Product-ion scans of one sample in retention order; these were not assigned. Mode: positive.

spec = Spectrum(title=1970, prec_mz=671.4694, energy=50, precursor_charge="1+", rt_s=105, ms2=[(564.726, 0.340), (183.149, 0.730), (169.134, 1.000), (109.007, 0.317), (103.922, 0.295), (86.097, 0.971), (72.081, 0.695)])

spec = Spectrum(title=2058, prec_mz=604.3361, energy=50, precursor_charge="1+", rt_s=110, ms2=[(267.811, 0.075), (237.809, 0.081), (86.096, 1.000), (70.065, 0.084)])

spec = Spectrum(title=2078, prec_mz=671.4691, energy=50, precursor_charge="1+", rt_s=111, ms2=[(481.045, 0.402), (169.134, 0.786), (86.096, 1.000), (72.081, 0.379)])

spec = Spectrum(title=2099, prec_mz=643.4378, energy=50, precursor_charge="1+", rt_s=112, ms2=[(228.436, 0.919), (228.389, 0.908), (189.406, 0.243), (133.155, 0.266), (111.680, 0.198), (93.826, 0.201), (86.096, 0.265), (72.842, 0.202), (70.065, 1.000)])

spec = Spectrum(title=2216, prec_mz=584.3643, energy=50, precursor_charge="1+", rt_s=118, ms2=[(383.039, 0.096), (305.394, 0.079), (228.417, 1.000), (86.096, 0.782), (82.309, 0.072), (70.065, 0.232)])

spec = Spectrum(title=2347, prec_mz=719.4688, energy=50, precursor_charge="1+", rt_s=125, ms2=[(555.250, 0.307), (464.034, 0.299), (398.738, 0.277), (372.032, 0.267), (336.963, 0.316), (217.133, 0.741), (120.081, 1.000), (86.097, 0.673)])

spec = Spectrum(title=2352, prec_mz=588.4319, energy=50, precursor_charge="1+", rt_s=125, ms2=[(237.833, 0.613), (200.966, 0.739), (200.940, 0.801), (99.017, 0.685), (86.096, 1.000), (71.088, 0.660), (70.065, 0.823)])

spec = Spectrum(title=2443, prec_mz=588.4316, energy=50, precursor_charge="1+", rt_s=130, ms2=[(582.258, 0.135), (228.437, 0.397), (228.405, 1.000), (151.840, 0.126), (101.635, 0.125), (72.474, 0.123), (70.065, 0.175)])

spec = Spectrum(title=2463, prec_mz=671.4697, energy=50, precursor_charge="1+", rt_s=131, ms2=[(197.130, 0.521), (169.134, 0.787), (140.002, 0.363), (138.924, 0.343), (86.096, 1.000), (72.081, 0.590)])

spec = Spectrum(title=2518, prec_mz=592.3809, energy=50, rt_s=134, ms2=[(445.951, 0.758), (217.856, 0.633), (101.109, 0.722), (70.065, 1.000)])

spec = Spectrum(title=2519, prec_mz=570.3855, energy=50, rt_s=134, ms2=[(516.840, 0.315), (436.730, 0.365), (364.082, 0.323), (332.071, 0.313), (146.915, 0.344), (86.097, 0.735), (70.065, 1.000)])

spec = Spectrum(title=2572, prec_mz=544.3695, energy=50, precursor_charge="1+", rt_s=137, ms2=[(228.436, 0.354), (228.405, 1.000), (164.377, 0.208), (99.327, 0.206), (95.982, 0.200), (86.097, 0.421), (76.364, 0.227), (70.065, 0.664)])

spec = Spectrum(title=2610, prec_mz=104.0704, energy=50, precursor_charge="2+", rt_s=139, ms2=[(177.027, 0.053), (158.305, 0.061), (156.801, 0.048), (139.731, 0.050), (93.479, 0.043), (61.011, 0.788), (59.305, 0.056), (58.065, 0.094), (56.049, 1.000)])

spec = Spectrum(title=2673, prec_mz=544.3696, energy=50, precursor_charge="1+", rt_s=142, ms2=[(119.897, 0.278), (86.096, 0.384), (72.081, 0.431), (70.065, 1.000)])

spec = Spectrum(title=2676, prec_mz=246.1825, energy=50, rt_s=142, ms2=[(87.100, 0.601), (86.096, 1.000)])

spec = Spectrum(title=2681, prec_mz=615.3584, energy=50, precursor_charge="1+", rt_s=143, ms2=[(383.886, 0.110), (228.468, 0.167), (228.417, 0.727), (228.367, 0.183), (163.669, 0.099), (86.096, 1.000), (85.708, 0.089), (79.191, 0.090), (75.411, 0.090), (70.065, 0.256)])

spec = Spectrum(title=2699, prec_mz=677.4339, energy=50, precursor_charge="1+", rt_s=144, ms2=[(228.491, 0.334), (228.440, 1.000), (228.392, 0.888), (228.339, 0.265), (137.837, 0.221), (114.912, 0.245), (108.167, 0.250), (87.830, 0.208), (86.005, 0.222)])

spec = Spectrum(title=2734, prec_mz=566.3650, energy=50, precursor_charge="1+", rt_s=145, ms2=[(523.548, 0.135), (228.411, 1.000), (201.021, 0.163), (180.182, 0.133), (141.522, 0.141), (66.275, 0.131)])

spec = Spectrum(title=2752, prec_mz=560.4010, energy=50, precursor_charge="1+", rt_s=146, ms2=[(397.755, 0.532), (228.428, 1.000), (119.601, 0.395), (97.286, 0.406), (70.065, 0.831), (60.301, 0.401)])

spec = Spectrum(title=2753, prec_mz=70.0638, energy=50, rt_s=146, ms2=[(70.065, 1.000), (68.050, 0.010), (43.054, 0.014)])

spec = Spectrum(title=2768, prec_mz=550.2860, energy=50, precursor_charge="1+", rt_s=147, ms2=[(160.931, 0.567), (152.059, 0.569), (86.096, 1.000), (70.065, 0.617)])

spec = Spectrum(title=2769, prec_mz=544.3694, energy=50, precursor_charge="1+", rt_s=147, ms2=[(476.394, 0.358), (271.814, 0.379), (138.057, 0.333), (86.096, 1.000), (70.065, 0.994)])

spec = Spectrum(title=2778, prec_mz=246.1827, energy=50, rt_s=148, ms2=[(87.100, 0.674), (86.096, 1.000)])

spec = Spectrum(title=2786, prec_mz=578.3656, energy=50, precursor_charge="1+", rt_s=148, ms2=[(380.497, 0.064), (228.417, 1.000), (190.973, 0.062), (135.834, 0.076), (97.073, 0.063), (83.126, 0.062), (80.318, 0.076)])

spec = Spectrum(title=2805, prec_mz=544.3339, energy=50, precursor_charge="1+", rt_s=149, ms2=[(252.497, 0.181), (236.707, 0.192), (228.483, 0.185), (228.428, 1.000), (228.384, 0.311), (107.344, 0.162), (97.853, 0.202), (86.096, 0.506), (81.310, 0.175), (70.065, 0.535), (58.579, 0.164), (58.514, 0.188)])

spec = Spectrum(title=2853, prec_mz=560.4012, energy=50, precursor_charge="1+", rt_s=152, ms2=[(206.837, 0.604), (140.098, 0.681), (87.895, 0.637), (86.097, 0.757), (86.060, 0.633), (70.065, 1.000)])

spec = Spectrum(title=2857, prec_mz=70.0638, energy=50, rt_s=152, ms2=[(70.065, 1.000), (68.049, 0.007), (43.054, 0.014)])

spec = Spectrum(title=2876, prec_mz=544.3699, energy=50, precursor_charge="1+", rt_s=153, ms2=[(228.458, 0.291), (228.410, 1.000), (228.354, 0.169), (189.776, 0.163), (122.306, 0.139), (86.097, 0.300), (79.405, 0.143), (77.412, 0.133), (70.065, 0.433)])

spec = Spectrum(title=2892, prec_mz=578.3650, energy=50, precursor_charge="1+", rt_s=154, ms2=[(525.190, 0.891), (470.246, 1.000), (350.941, 0.938), (96.129, 0.939)])

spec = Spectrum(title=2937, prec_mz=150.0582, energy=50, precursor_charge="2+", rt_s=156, ms2=[(228.422, 0.267), (133.032, 0.376), (104.052, 0.456), (102.055, 0.193), (87.026, 0.169), (66.661, 0.094), (61.011, 0.615), (56.049, 1.000)])

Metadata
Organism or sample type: Escherichia coli
Mass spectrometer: Thermo Orbitrap Exploris 240
Material: culture supernatant
Time: 4 h
Strain: clinical isolate
Dose: 4x MIC
Dataset: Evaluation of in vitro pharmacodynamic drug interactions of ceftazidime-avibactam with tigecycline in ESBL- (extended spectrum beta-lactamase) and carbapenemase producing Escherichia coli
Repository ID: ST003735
